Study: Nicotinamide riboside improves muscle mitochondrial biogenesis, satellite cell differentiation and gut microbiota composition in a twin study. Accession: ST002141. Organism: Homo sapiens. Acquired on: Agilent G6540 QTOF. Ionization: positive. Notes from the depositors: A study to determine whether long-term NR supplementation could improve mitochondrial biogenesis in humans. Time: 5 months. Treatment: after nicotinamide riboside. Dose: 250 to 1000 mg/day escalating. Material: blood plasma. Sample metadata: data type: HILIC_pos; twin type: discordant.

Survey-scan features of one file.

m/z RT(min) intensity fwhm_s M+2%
206.190 3.27 4.2e2 11 -
603.523 3.27 4.2e2 9 -
526.756 3.28 9.1e2 3 -
376.298 3.28 9.1e2 2 -
948.559 3.28 8.4e2 2 -
610.716 3.28 8.1e2 4 -
694.680 3.28 7.3e2 2 -
1116.482 3.28 6.2e2 2 -
946.557 3.28 5.5e2 2 -
429.239 3.28 5.4e2 4 -
183.006 3.29 6.0e2 6 -
376.806 3.30 9.3e2 6 -
546.726 3.30 8.7e2 7 -
714.648 3.30 7.9e2 5 -
291.850 3.30 5.8e2 6 -
1300.377 3.31 2.0e3 7 -
80.993 3.31 1.3e3 8 -
1004.515 3.31 7.7e2 5 -
630.688 3.31 7.1e2 6 -
1172.437 3.31 5.4e2 5 -
1088.477 3.31 5.3e2 5 -
1509.281 3.31 5.2e2 4 -
462.764 3.31 5.0e2 6 -
621.403 3.31 4.4e2 8 -
1426.812 3.31 4.2e2 5 -
1384.337 3.32 2.0e3 6 -
503.332 3.32 2.0e3 8 -
1552.261 3.32 1.5e3 5 72
1382.338 3.32 1.4e3 6 -
473.322 3.32 1.2e3 7 -
1050.490 3.32 1.1e3 7 -
1131.458 3.32 9.2e2 6 -
1173.437 3.32 8.0e2 4 -
1343.358 3.32 7.1e2 5 -
294.843 3.32 5.5e2 6 -
1256.390 3.32 5.1e2 4 -
1553.763 3.32 5.0e2 4 -
1471.298 3.32 4.8e2 5 -
1136.447 3.32 3.8e2 4 -
1214.417 3.33 1.8e3 6 -
445.291 3.33 1.2e3 8 -
1090.474 3.33 1.0e3 5 -
1466.299 3.33 8.4e2 5 -
1173.443 3.33 7.4e2 6 -
577.368 3.33 7.1e2 8 -
1257.397 3.33 6.9e2 5 -
533.340 3.33 6.8e2 8 -
459.773 3.33 5.8e2 5 -
1595.233 3.33 5.7e2 4 -
548.362 3.33 4.2e2 8 -
1510.775 3.33 4.1e2 5 -
1343.854 3.33 4.0e2 3 -
1299.876 3.33 3.9e2 4 -
1298.377 3.34 1.6e3 7 -
1468.301 3.34 1.5e3 6 -
517.347 3.34 1.3e3 7 -
1258.394 3.34 1.0e3 5 69
798.610 3.34 8.4e2 6 -
1426.315 3.34 7.6e2 5 -
922.550 3.34 7.5e2 4 -
1005.515 3.34 7.3e2 5 -
233.080 3.34 6.0e2 9 -
921.553 3.34 5.7e2 6 -
1090.975 3.34 4.6e2 4 -
1048.998 3.34 3.9e2 4 -
679.436 3.34 3.8e2 5 -
374.807 3.35 1.8e3 7 -
1218.415 3.35 1.2e3 6 -
401.266 3.35 1.0e3 8 -
1385.338 3.35 9.1e2 5 47
591.386 3.35 8.8e2 6 -
1342.357 3.35 8.2e2 5 -
561.374 3.35 8.0e2 7 -
1217.421 3.35 7.8e2 5 -
1006.511 3.35 7.7e2 5 45
605.399 3.35 5.7e2 5 -
1472.290 3.35 5.0e2 5 -
837.588 3.35 4.6e2 4 -
1215.915 3.35 4.1e2 5 83
1555.255 3.35 3.9e2 5 -
1130.455 3.36 2.2e3 7 -
196.073 3.36 1.3e3 4 -
1301.380 3.36 9.8e2 5 -
1049.494 3.36 9.1e2 5 -
489.318 3.36 8.8e2 9 -
1550.256 3.36 7.8e2 5 -
1511.280 3.36 7.6e2 5 47
357.238 3.36 6.9e2 9 -
1341.357 3.36 6.1e2 6 -
1220.412 3.36 5.8e2 5 -
797.610 3.36 4.8e2 4 -
711.658 3.36 4.2e2 5 -
547.360 3.37 1.4e3 7 -
429.296 3.37 1.1e3 9 -
385.272 3.37 1.0e3 9 -
635.412 3.37 5.0e2 7 -
358.834 3.37 4.1e2 3 -
784.584 3.38 6.4e2 3 -
189.052 3.40 9.9e2 3 -
364.336 3.40 7.1e2 6 -
277.107 3.40 4.9e2 4 -
157.133 3.40 4.2e2 9 -
882.500 3.41 1.5e3 2 -
899.439 3.41 1.3e3 2 -
884.496 3.41 1.0e3 2 -
964.217 3.41 9.6e2 4 -
941.293 3.41 7.5e2 4 -
1219.417 3.41 6.2e2 9 -
907.423 3.41 5.5e2 2 -
290.286 3.41 4.3e2 2 -
195.185 3.41 4.3e2 5 -
1010.071 3.42 1.9e3 3 -
861.571 3.42 1.6e3 2 -
815.717 3.42 1.6e3 2 -
840.643 3.42 1.4e3 2 -
284.296 3.42 1.4e3 5 -
819.712 3.42 1.4e3 2 -
116.891 3.42 1.3e3 13 -
880.502 3.42 1.3e3 2 -
1004.078 3.42 1.0e3 4 -
985.149 3.42 9.1e2 3 -
903.427 3.42 9.1e2 5 -
798.781 3.42 9.0e2 4 -
842.637 3.42 9.0e2 2 -
796.783 3.42 8.2e2 2 -
989.145 3.42 7.7e2 4 -
863.562 3.42 7.6e2 5 -
166.086 3.42 7.5e2 4 -
834.649 3.42 7.3e2 3 -
922.362 3.42 7.3e2 5 -
987.139 3.42 7.2e2 4 -
945.285 3.42 6.7e2 4 -
962.224 3.42 6.3e2 3 -
490.545 3.42 5.9e2 6 -
858.211 3.42 5.7e2 3 -
991.137 3.42 5.1e2 4 -
375.099 3.42 5.1e2 3 -
114.065 3.42 5.1e2 2 -
714.343 3.42 5.0e2 5 -
823.704 3.42 4.5e2 3 -
237.233 3.42 4.4e2 4 -
1231.871 3.42 4.2e2 2 -
644.492 3.42 3.9e2 10 -
788.278 3.42 3.8e2 3 -
338.688 3.43 2.2e3 12 -
1008.075 3.43 2.1e3 3 -
1006.075 3.43 2.0e3 4 -
486.554 3.43 1.8e3 5 -
264.756 3.43 1.8e3 6 -
340.685 3.43 1.1e3 7 -
634.418 3.43 1.1e3 4 -
636.414 3.43 9.7e2 10 -
708.349 3.43 9.7e2 4 -
488.551 3.43 9.6e2 7 -
562.482 3.43 9.4e2 7 -
55.989 3.43 9.3e2 3 -
710.347 3.43 9.2e2 4 -
924.355 3.43 8.5e2 4 -
782.282 3.43 7.8e2 4 -
966.212 3.43 7.4e2 4 -
786.277 3.43 6.8e2 4 -
983.153 3.43 6.1e2 3 -
482.559 3.43 5.7e2 5 -
453.398 3.43 4.8e2 5 -
712.342 3.43 4.8e2 6 -
188.825 3.44 2.1e3 5 -
334.693 3.44 1.9e3 12 -
484.556 3.44 1.6e3 9 -
560.484 3.44 1.6e3 5 -
412.620 3.44 1.5e3 9 -
558.487 3.44 1.2e3 4 -
408.625 3.44 9.0e2 4 -
190.823 3.44 7.3e2 12 -
189.058 3.44 7.2e2 10 -
784.282 3.44 7.2e2 3 -
632.421 3.44 6.9e2 5 -
638.413 3.44 6.7e2 9 -
364.343 3.44 5.7e2 6 -
260.070 3.44 5.3e2 2 -
556.491 3.44 4.5e2 10 -
615.489 3.44 4.2e2 4 -
410.622 3.45 1.6e3 7 -
486.551 3.45 1.3e3 12 -
706.348 3.45 5.7e2 4 -
664.463 3.45 4.7e2 6 -
901.426 3.45 3.7e2 8 -
281.247 3.48 4.2e2 5 -
71.036 3.49 1.1e3 6 -
312.158 3.49 6.9e2 3 -
170.854 3.51 5.7e2 21 -
313.160 3.51 4.3e2 3 -
121.031 3.51 4.2e2 4 -
414.617 3.52 5.5e2 10 -
564.478 3.52 5.1e2 13 -
620.442 3.52 4.8e2 10 -
269.977 3.53 6.7e2 3 -
184.047 3.53 6.2e2 4 -
996.099 3.53 5.4e2 4 -
299.137 3.53 5.3e2 7 -
260.045 3.53 4.6e2 5 -
